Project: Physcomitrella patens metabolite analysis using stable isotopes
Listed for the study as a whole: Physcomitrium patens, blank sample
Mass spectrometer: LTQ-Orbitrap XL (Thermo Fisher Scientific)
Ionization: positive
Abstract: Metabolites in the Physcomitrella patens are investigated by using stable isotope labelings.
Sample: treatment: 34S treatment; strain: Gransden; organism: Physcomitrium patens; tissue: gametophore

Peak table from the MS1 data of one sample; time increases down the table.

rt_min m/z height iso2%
4.65 151.035 1.6e7 -
4.73 242.000 1.7e6 29
4.75 110.009 8.7e6 14
4.75 265.016 3.9e6 29
4.75 223.989 3.2e6 26
4.75 128.019 2.6e6 14
4.75 152.036 2.5e6 6
4.78 156.014 2.8e6 18
4.78 149.953 1.3e6 -
4.78 304.960 1.0e6 70
4.81 151.035 1.8e7 15
4.81 263.933 1.6e6 71
4.84 110.009 8.5e6 14
4.84 128.019 2.4e6 15
4.86 110.009 7.6e6 16
4.92 151.035 1.2e7 -
4.92 110.009 5.7e6 -
4.95 190.979 1.8e6 56
5.00 149.953 1.9e6 55
5.06 149.953 1.9e6 55
5.18 147.113 2.9e6 -
5.34 122.924 7.4e6 -
5.43 290.847 9.3e6 28
5.43 122.925 8.6e6 16
5.43 542.732 3.8e6 48
5.43 458.770 3.1e6 42
5.43 374.809 2.5e6 33
5.43 626.693 1.8e6 -
5.43 710.654 1.5e6 63
5.43 794.616 1.2e6 87
5.43 628.691 1.0e6 22
5.43 878.577 9.5e5 85
5.46 206.886 6.5e6 20
5.48 122.924 9.9e6 14
5.51 464.736 1.6e6 -
5.51 548.698 1.2e6 -
5.51 632.659 9.6e5 -
5.54 212.852 5.3e6 -
5.54 174.896 4.5e6 -
5.54 296.813 3.7e6 -
5.54 380.775 2.6e6 -
5.54 432.746 2.1e6 -
5.54 348.785 1.9e6 -
5.54 310.829 1.8e6 -
5.54 516.708 1.4e6 -
5.54 214.850 1.1e6 -
5.54 298.811 1.0e6 -
5.54 382.773 9.7e5 -
5.60 122.925 8.9e6 -
5.63 280.819 4.1e6 -
5.63 270.790 2.7e6 -
5.63 282.816 2.6e6 -
5.63 196.857 2.3e6 -
5.63 189.160 1.8e6 -
5.63 354.751 1.2e6 -
5.63 440.710 1.1e6 -
5.63 356.749 1.1e6 -
5.63 364.780 1.1e6 -
5.63 438.713 9.8e5 -
5.65 272.787 2.5e6 -
5.65 114.893 2.1e6 -
5.65 186.828 1.6e6 -
5.65 262.758 1.4e6 -
5.65 346.720 1.3e6 -
5.65 260.761 1.2e6 -
5.65 344.722 9.4e5 -
5.68 213.075 1.2e6 -
5.71 175.119 3.7e6 -
5.71 208.973 3.2e6 -
5.71 198.124 2.2e6 -
5.71 282.905 1.2e6 -
5.74 171.017 4.1e6 8
5.74 134.045 3.1e6 -
5.74 106.050 1.5e6 -
5.74 379.966 1.0e6 -
5.77 184.073 1.3e6 -
5.79 185.032 5.1e6 7
5.79 122.071 2.0e6 -
5.79 222.988 1.1e6 -
5.79 133.561 9.6e5 -
5.82 147.076 2.3e7 1
5.82 130.050 3.0e6 -
5.85 120.066 1.4e6 -
5.87 133.060 2.6e7 -
5.87 258.110 3.9e6 -
5.87 565.193 2.4e6 36
5.87 144.048 1.7e6 -
5.87 339.044 1.2e6 34
5.87 296.066 1.2e6 8
5.90 265.112 1.2e8 4
5.90 122.071 3.1e6 -
5.90 104.107 1.2e6 -
5.92 133.060 2.7e7 -
5.92 120.066 8.3e6 -
5.92 147.077 7.6e6 -
5.92 133.561 3.3e6 -
5.92 148.060 2.9e6 -
5.92 266.110 1.8e6 35
5.92 134.057 1.3e6 -
5.92 265.105 1.1e6 -
